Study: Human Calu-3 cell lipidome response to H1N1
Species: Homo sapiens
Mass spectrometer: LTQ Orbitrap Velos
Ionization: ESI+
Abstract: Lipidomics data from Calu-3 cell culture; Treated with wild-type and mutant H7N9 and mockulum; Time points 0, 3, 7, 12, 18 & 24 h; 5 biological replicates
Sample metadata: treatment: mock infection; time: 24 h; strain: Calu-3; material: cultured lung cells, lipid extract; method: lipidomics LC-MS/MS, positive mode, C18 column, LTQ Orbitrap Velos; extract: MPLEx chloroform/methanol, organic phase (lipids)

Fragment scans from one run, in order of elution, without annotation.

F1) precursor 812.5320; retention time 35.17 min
mass_to_charge = { 795.779, 794.921, 784.686, 780.603, 772.100, 756.405, 754.938, 753.484, 743.041, 737.242, 732.785, 727.180, 725.531, 714.665, 689.596, 658.721, 645.643, 629.522, 628.395, 627.558, 617.727, 605.663, 589.499, 576.151, 528.354, 517.407, 504.378, 461.302, 459.178, 454.257, 440.801, 340.169, 273.156, 215.245, 207.912, 184.032 };
h = { 23, 149, 31, 23, 27, 147, 53, 260, 52, 34, 46, 96, 837, 621, 24, 31, 69, 53, 66, 907, 32, 908, 28, 29, 35, 32, 46, 153, 95, 65, 32, 26, 24, 35, 1000, 66 };

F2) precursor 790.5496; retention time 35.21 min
mass_to_charge = { 782.066, 773.659, 772.651, 763.647, 758.317, 756.896, 746.310, 744.651, 731.927, 717.397, 714.815, 705.856, 701.655, 649.568, 611.802, 607.189, 606.151, 605.477, 592.985, 591.384, 589.416, 587.425, 577.510, 548.533, 535.533, 532.466, 522.421, 488.574, 465.260, 454.138, 418.420, 352.240, 327.208, 306.357, 265.113, 184.051 };
h = { 35, 195, 359, 32, 41, 97, 78, 71, 326, 26, 31, 33, 39, 53, 28, 26, 33, 1000, 27, 87, 30, 32, 29, 39, 40, 46, 47, 62, 45, 35, 67, 34, 41, 34, 27, 84 };

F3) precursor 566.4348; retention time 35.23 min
mass_to_charge = { 557.956, 549.434, 548.419, 545.818, 535.929, 533.541, 531.386, 513.469, 508.316, 507.375, 506.491, 505.582, 488.436, 482.042, 481.168, 478.248, 464.710, 372.164, 371.067, 369.310, 193.095 };
h = { 55, 318, 239, 25, 23, 27, 37, 25, 88, 61, 36, 30, 21, 38, 39, 27, 24, 25, 26, 1000, 20 };

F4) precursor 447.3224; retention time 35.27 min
mass_to_charge = { 432.412, 431.125, 430.265, 429.315, 404.693, 403.157, 402.376, 391.041, 388.921, 388.055, 386.947, 384.220, 380.231, 362.367, 361.764, 359.199, 347.296, 342.989, 326.214, 307.181, 293.213, 288.998, 279.208, 267.054, 262.252, 259.000, 255.109, 242.264, 229.143, 228.222, 225.265, 219.175, 166.864, 159.021, 149.193, 141.115 };
h = { 185, 681, 131, 709, 163, 105, 56, 501, 52, 106, 172, 72, 59, 91, 74, 56, 128, 72, 80, 694, 210, 1000, 80, 75, 71, 118, 92, 99, 589, 55, 68, 123, 60, 87, 49, 647 };

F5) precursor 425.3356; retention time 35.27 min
mass_to_charge = { 425.333, 410.308, 369.270, 368.264, 366.871, 354.246, 353.244, 313.208, 312.204, 298.184, 297.181, 256.140, 220.175, 219.171, 218.162, 208.798, 207.961, 207.167, 206.164, 204.144, 203.140, 192.144, 191.140, 189.056, 164.112, 163.110, 162.102, 125.094, 109.100, 95.085 };
h = { 293, 587, 556, 139, 24, 1000, 200, 299, 154, 212, 110, 37, 678, 680, 30, 28, 20, 376, 406, 160, 136, 332, 364, 23, 29, 84, 25, 21, 29, 65 };

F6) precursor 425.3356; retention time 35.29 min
mass_to_charge = { 410.417, 408.316, 407.301, 369.259, 368.260, 365.184, 354.150, 313.341, 220.176, 219.219, 207.218, 206.150 };
h = { 49, 75, 128, 1000, 202, 32, 21, 30, 38, 43, 24, 32 };

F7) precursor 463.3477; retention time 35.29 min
mass_to_charge = { 327.193, 224.976, 175.033, 109.100 };
h = { 1000, 223, 104, 174 };

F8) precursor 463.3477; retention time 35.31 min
mass_to_charge = { 454.691, 446.216, 445.342, 441.417, 435.344, 431.173, 427.425, 423.095, 421.347, 420.215, 418.285, 415.156, 409.412, 407.230, 406.291, 405.247, 403.251, 400.333, 399.245, 389.286, 385.217, 378.360, 370.779, 369.093, 364.050, 353.142, 347.210, 345.132, 343.331, 327.222, 283.250, 269.023, 244.071, 207.003, 196.967, 189.945 };
h = { 33, 381, 1000, 98, 60, 33, 24, 27, 80, 60, 91, 43, 35, 142, 54, 128, 228, 76, 27, 38, 40, 95, 71, 63, 64, 51, 57, 27, 27, 312, 70, 24, 28, 62, 52, 26 };

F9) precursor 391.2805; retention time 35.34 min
mass_to_charge = { 373.377, 279.121, 261.069, 166.981, 148.966, 113.062 };
h = { 26, 1000, 257, 173, 844, 244 };

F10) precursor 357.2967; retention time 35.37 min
mass_to_charge = { 326.850, 317.857, 316.854, 298.841, 287.005, 279.953, 276.813, 267.965, 227.922, 133.047, 115.038 };
h = { 266, 46, 1000, 43, 79, 38, 24, 285, 117, 24, 399 };

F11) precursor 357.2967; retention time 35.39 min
mass_to_charge = { 348.738, 341.148, 340.252, 339.210, 315.238, 301.250, 298.178, 297.045, 291.265, 267.267, 245.090, 227.063, 213.038, 132.991, 115.069, 113.134 };
h = { 71, 24, 77, 140, 43, 39, 22, 33, 23, 25, 1000, 205, 22, 185, 290, 116 };

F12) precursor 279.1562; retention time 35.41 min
mass_to_charge = { 261.248, 261.217, 243.207, 219.054, 208.979, 201.044, 173.130, 149.131, 149.021, 145.099, 137.132, 135.115, 123.116, 121.100, 109.100, 95.084 };
h = { 72, 237, 94, 116, 75, 186, 88, 83, 1000, 90, 82, 138, 126, 126, 126, 162 };

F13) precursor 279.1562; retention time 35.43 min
mass_to_charge = { 262.063, 261.113, 252.092, 251.216, 245.196, 243.201, 238.064, 237.121, 236.159, 233.187, 223.258, 221.217, 220.033, 218.928, 215.178, 209.194, 205.036, 197.050, 173.178, 167.054, 149.043, 140.964, 85.085 };
h = { 50, 580, 33, 41, 49, 57, 28, 66, 38, 74, 23, 47, 38, 48, 22, 37, 1000, 26, 38, 220, 180, 31, 20 };

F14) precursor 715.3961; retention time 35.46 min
mass_to_charge = { 715.395, 659.332, 603.271, 547.209 };
h = { 826, 250, 1000, 168 };

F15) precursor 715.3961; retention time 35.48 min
mass_to_charge = { 660.201, 659.381, 603.337 };
h = { 41, 1000, 133 };

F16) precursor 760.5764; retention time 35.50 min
mass_to_charge = { 743.499, 742.560, 715.478, 675.497, 619.629, 575.556, 547.376, 505.147, 503.191, 282.991, 281.043, 185.080, 183.994 };
h = { 39, 231, 110, 63, 27, 72, 26, 51, 34, 21, 33, 27, 1000 };

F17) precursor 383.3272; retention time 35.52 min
mass_to_charge = { 383.327, 365.316, 325.285, 313.285, 271.203, 257.187, 253.192, 247.240, 229.156, 215.140, 205.192, 199.145, 189.125, 177.125, 175.110, 173.130, 171.115, 163.110, 161.131, 161.094, 159.115, 157.100, 149.131, 149.094, 147.115, 145.099, 135.115, 133.100, 123.116, 121.100, 121.064, 119.084, 109.100, 107.084, 97.100, 95.085 };
h = { 1000, 120, 34, 18, 36, 22, 25, 24, 30, 21, 20, 20, 69, 31, 135, 24, 23, 29, 24, 27, 34, 34, 24, 18, 35, 28, 35, 29, 30, 33, 39, 22, 49, 27, 19, 71 };

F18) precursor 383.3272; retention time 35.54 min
mass_to_charge = { 366.197, 365.273, 355.366, 341.404, 325.335, 323.332, 313.306, 309.177, 301.215, 285.208, 281.171, 273.289, 271.247, 267.257, 259.282, 257.245, 253.119, 247.276, 245.239, 243.236, 239.183, 231.178, 229.229, 227.192, 219.242, 213.055, 211.234, 207.248, 205.149, 193.194, 189.049, 177.211, 175.068, 163.137, 157.162, 149.178 };
h = { 34, 1000, 126, 33, 80, 54, 45, 45, 45, 28, 22, 34, 92, 26, 27, 43, 33, 70, 31, 61, 36, 21, 27, 23, 32, 29, 24, 34, 42, 23, 50, 23, 68, 42, 27, 25 };

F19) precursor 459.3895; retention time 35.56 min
mass_to_charge = { 451.087, 442.318, 441.432, 429.361, 427.446, 424.512, 418.033, 416.351, 403.214, 401.447, 399.363, 398.760, 394.181, 386.256, 383.295, 377.097, 375.250, 373.781, 371.303, 356.820, 354.349, 341.230, 339.291, 327.294, 321.169, 317.314, 316.252, 307.120, 305.045, 255.072, 252.966, 239.172, 195.151, 159.031, 137.974 };
h = { 42, 171, 434, 49, 55, 30, 36, 52, 1000, 148, 91, 101, 43, 87, 27, 57, 60, 62, 49, 75, 21, 32, 38, 59, 27, 45, 25, 24, 37, 30, 24, 22, 31, 29, 23 };

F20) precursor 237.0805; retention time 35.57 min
mass_to_charge = { 237.080, 195.034, 152.987, 134.977, 116.967 };
h = { 66, 1000, 25, 103, 757 };

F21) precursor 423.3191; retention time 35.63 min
mass_to_charge = { 416.725, 414.819, 406.299, 405.325, 393.757, 387.388, 378.253, 377.332, 371.318, 365.217, 364.079, 363.193, 360.986, 349.393, 345.358, 339.271, 338.119, 336.118, 324.110, 321.342, 319.084, 313.165, 311.197, 293.265, 292.142, 291.321, 283.187, 265.227, 251.255, 223.118, 207.108, 195.169, 177.086, 175.040, 151.054, 97.007 };
h = { 23, 114, 296, 1000, 26, 60, 44, 46, 22, 129, 97, 218, 29, 34, 27, 35, 29, 24, 26, 25, 45, 45, 46, 27, 21, 45, 27, 35, 21, 21, 22, 25, 29, 24, 55, 21 };

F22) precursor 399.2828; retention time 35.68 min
mass_to_charge = { 399.283, 381.310, 371.325, 353.315, 299.158, 296.292, 287.199, 269.186, 255.190, 247.239, 245.153, 243.097, 199.070, 187.109, 173.094, 143.008, 137.130, 129.053, 124.998, 123.116, 121.100, 121.063, 111.043, 109.100, 101.095, 101.059, 98.983, 97.100, 95.084 };
h = { 1000, 113, 10, 25, 133, 20, 15, 23, 19, 20, 10, 16, 483, 11, 25, 80, 11, 135, 17, 11, 11, 19, 173, 20, 55, 89, 27, 14, 19 };

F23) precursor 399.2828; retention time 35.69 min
mass_to_charge = { 382.349, 381.271, 363.301, 339.245, 299.137, 296.263, 273.165, 255.132, 199.026, 129.018 };
h = { 25, 613, 27, 59, 1000, 24, 72, 250, 135, 27 };

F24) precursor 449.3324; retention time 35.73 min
mass_to_charge = { 447.462, 433.383, 432.231, 431.310, 419.382, 415.335, 413.365, 411.130, 408.361, 407.258, 405.225, 404.308, 403.353, 393.097, 390.906, 389.335, 373.079, 350.772, 343.307, 324.013, 320.250, 319.268, 317.882, 298.265, 291.270, 282.264, 263.078, 243.048, 235.240, 229.201, 215.108, 206.907, 176.058, 157.064, 141.153, 109.107 };
h = { 83, 118, 55, 1000, 38, 48, 257, 86, 55, 222, 129, 53, 93, 324, 314, 144, 67, 62, 60, 49, 46, 38, 42, 82, 100, 98, 40, 137, 73, 51, 61, 44, 44, 40, 125, 45 };

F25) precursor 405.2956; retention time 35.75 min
mass_to_charge = { 399.023, 388.288, 387.199, 361.229, 359.171, 347.140, 345.073, 322.975, 319.910, 307.203, 293.134, 289.179, 286.985, 284.266, 279.192, 275.016, 265.082, 261.048, 251.003, 247.039, 246.121, 233.070, 229.118, 223.103, 196.987, 181.128, 167.012, 155.192, 148.915, 141.090, 127.072, 113.108, 99.123, 85.106 };
h = { 39, 99, 356, 57, 81, 42, 54, 28, 38, 75, 243, 321, 22, 21, 223, 993, 102, 1000, 22, 347, 28, 41, 23, 25, 36, 39, 35, 22, 349, 188, 389, 466, 166, 165 };

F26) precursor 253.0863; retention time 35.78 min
mass_to_charge = { 239.915, 235.200, 235.164, 235.144, 229.921, 213.846, 211.910, 211.108, 211.029, 197.114, 196.166, 195.033, 193.000, 179.142, 168.982, 161.135, 150.954, 138.991, 137.131, 132.961, 126.935, 123.116, 121.100, 116.967, 116.117, 109.100, 108.925, 98.983, 95.085 };
h = { 159, 73, 75, 58, 645, 41, 49, 40, 96, 42, 103, 444, 92, 41, 1000, 34, 195, 58, 67, 219, 186, 83, 68, 600, 36, 161, 821, 58, 128 };

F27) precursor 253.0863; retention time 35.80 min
mass_to_charge = { 236.107, 235.141, 225.185, 217.224, 211.005, 207.246, 197.189, 195.040, 192.998, 177.094, 175.092, 169.052, 165.116, 161.179, 151.158, 135.113, 133.114, 123.120 };
h = { 53, 797, 79, 94, 717, 168, 96, 1000, 415, 27, 55, 137, 25, 23, 53, 42, 44, 64 };

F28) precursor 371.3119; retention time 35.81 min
mass_to_charge = { 355.009, 353.180, 328.970, 311.048, 295.061, 259.139, 241.100, 195.034, 146.996, 128.998, 111.096 };
h = { 333, 92, 183, 27, 21, 1000, 296, 36, 229, 211, 36 };

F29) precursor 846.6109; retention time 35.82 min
mass_to_charge = { 663.489, 661.614, 536.050, 490.748, 384.410, 207.102, 203.990, 185.073, 184.071, 155.902, 142.986, 114.110 };
h = { 117, 56, 39, 51, 49, 40, 39, 68, 1000, 40, 40, 37 };

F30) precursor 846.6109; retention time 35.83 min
mass_to_charge = { 844.392, 829.464, 828.590, 814.593, 811.555, 810.710, 802.573, 801.913, 790.539, 788.495, 787.331, 774.328, 772.643, 771.079, 761.277, 759.594, 733.807, 702.463, 684.326, 679.552, 666.723, 663.476, 661.708, 661.064, 650.700, 639.772, 638.142, 621.622, 608.443, 605.603, 564.155, 548.625, 511.555, 510.035, 499.058, 184.015 };
h = { 30, 62, 295, 38, 40, 26, 97, 64, 59, 36, 406, 28, 27, 30, 92, 258, 45, 39, 28, 64, 29, 42, 1000, 248, 38, 34, 24, 32, 49, 40, 178, 40, 27, 54, 28, 58 };

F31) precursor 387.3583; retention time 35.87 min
mass_to_charge = { 370.107, 369.316, 343.238, 341.287, 331.269, 329.359, 313.173, 301.275, 287.206, 275.238, 273.221, 261.243, 259.237, 257.217, 247.142, 243.248, 235.191, 233.146, 229.252, 221.203, 219.100, 217.043, 207.106, 205.171, 203.175, 193.069, 189.105, 179.079, 177.186, 175.083, 165.195, 163.117, 149.118, 135.131, 109.078, 85.069 };
h = { 38, 1000, 33, 28, 76, 29, 35, 95, 244, 76, 98, 82, 91, 49, 75, 81, 38, 196, 33, 86, 148, 34, 95, 26, 59, 60, 73, 59, 25, 37, 27, 44, 25, 27, 24, 66 };

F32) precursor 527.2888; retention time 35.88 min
mass_to_charge = { 527.286, 495.263, 465.255, 439.201, 413.221, 409.192, 395.212, 391.180, 357.160, 353.129, 339.150, 335.119, 323.173, 321.124, 307.109, 289.098, 259.088, 227.143, 215.079, 211.049, 207.057, 207.020, 177.010, 175.112, 175.076, 161.061, 159.019, 157.102, 145.066, 143.050, 133.030, 131.051, 123.046, 109.030, 105.035, 91.020 };
h = { 204, 74, 39, 40, 35, 31, 698, 43, 91, 48, 173, 54, 59, 299, 31, 1000, 372, 56, 40, 31, 39, 59, 64, 308, 255, 726, 60, 75, 202, 311, 55, 30, 415, 91, 227, 76 };

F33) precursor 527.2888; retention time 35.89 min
mass_to_charge = { 518.331, 510.483, 509.270, 495.245, 483.530, 467.314, 466.691, 465.311, 439.254, 413.169, 395.293, 377.248, 357.177, 321.130, 289.077, 259.120, 257.157, 175.116, 143.069 };
h = { 27, 77, 108, 185, 24, 46, 22, 25, 84, 72, 391, 27, 74, 794, 1000, 53, 21, 22, 30 };

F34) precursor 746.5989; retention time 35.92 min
mass_to_charge = { 729.461, 728.469, 702.334, 688.567, 687.352, 661.233, 605.538, 563.511, 561.557, 547.456, 508.425, 504.369, 386.444, 185.004, 184.021 };
h = { 170, 110, 21, 31, 25, 37, 245, 24, 47, 43, 24, 27, 22, 22, 1000 };

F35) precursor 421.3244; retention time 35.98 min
mass_to_charge = { 413.311, 404.351, 403.265, 393.715, 385.466, 380.132, 378.422, 375.370, 365.345, 364.179, 363.124, 362.257, 361.280, 341.345, 340.119, 339.328, 337.338, 336.126, 309.218, 304.299, 303.345, 299.166, 297.176, 295.169, 294.287, 283.233, 281.282, 279.725, 277.089, 276.330, 262.118, 249.261, 231.140, 207.232, 159.121, 155.027 };
h = { 36, 272, 1000, 35, 50, 118, 88, 45, 321, 84, 37, 103, 145, 49, 27, 67, 61, 106, 101, 32, 48, 34, 50, 191, 140, 50, 42, 69, 110, 87, 31, 61, 48, 45, 46, 234 };

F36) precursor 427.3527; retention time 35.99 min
mass_to_charge = { 427.349, 269.208, 147.063, 129.053, 111.043, 101.059 };
h = { 1000, 8, 7, 69, 103, 49 };

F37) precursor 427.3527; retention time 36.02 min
mass_to_charge = { 410.272, 409.306, 367.235, 287.170, 269.146, 129.003, 110.986 };
h = { 31, 67, 38, 243, 1000, 129, 31 };

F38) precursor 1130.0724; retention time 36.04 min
mass_to_charge = { 1125.619, 1113.572, 1111.541, 1103.905, 1095.621, 1094.646, 1087.477, 1086.364, 1072.040, 1064.859, 1057.709, 1043.484, 1041.781, 947.802, 941.085, 912.366, 896.599, 850.670, 827.709, 762.403, 754.577, 701.736, 683.676, 610.028, 589.205, 529.089, 505.122, 411.889 };
h = { 107, 417, 102, 342, 287, 195, 311, 151, 113, 81, 473, 1000, 84, 28, 75, 309, 87, 85, 92, 123, 54, 91, 180, 243, 85, 41, 116, 88 };

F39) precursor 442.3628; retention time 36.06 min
mass_to_charge = { 442.361, 433.874, 433.214, 425.371, 424.230, 407.142, 399.395, 397.456, 386.454, 384.241, 382.247, 369.294, 368.283, 362.138, 357.129, 356.361, 353.183, 340.998, 330.030, 328.373, 313.172, 309.060, 284.259, 283.250, 282.242, 271.130, 270.140, 269.234, 261.077, 252.033, 213.108, 200.064, 196.114, 187.124, 165.187, 129.127 };
h = { 148, 150, 49, 1000, 426, 95, 83, 41, 31, 114, 343, 102, 55, 42, 198, 71, 40, 37, 43, 48, 29, 35, 40, 68, 46, 82, 106, 98, 37, 48, 39, 39, 35, 108, 55, 51 };

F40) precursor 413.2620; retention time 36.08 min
mass_to_charge = { 396.394, 395.192, 385.223, 381.271, 377.083, 375.098, 370.752, 368.822, 367.338, 358.216, 355.087, 354.198, 353.120, 349.679, 341.995, 341.357, 339.299, 325.333, 317.230, 313.226, 312.253, 309.116, 302.169, 301.200, 287.227, 283.164, 273.281, 269.247, 267.074, 257.049, 255.118, 189.024, 180.964, 171.117, 145.149, 129.097 };
h = { 258, 834, 42, 36, 33, 36, 95, 35, 63, 41, 59, 44, 199, 39, 39, 36, 87, 69, 42, 87, 30, 37, 60, 1000, 235, 51, 272, 439, 52, 30, 410, 76, 32, 62, 43, 160 };
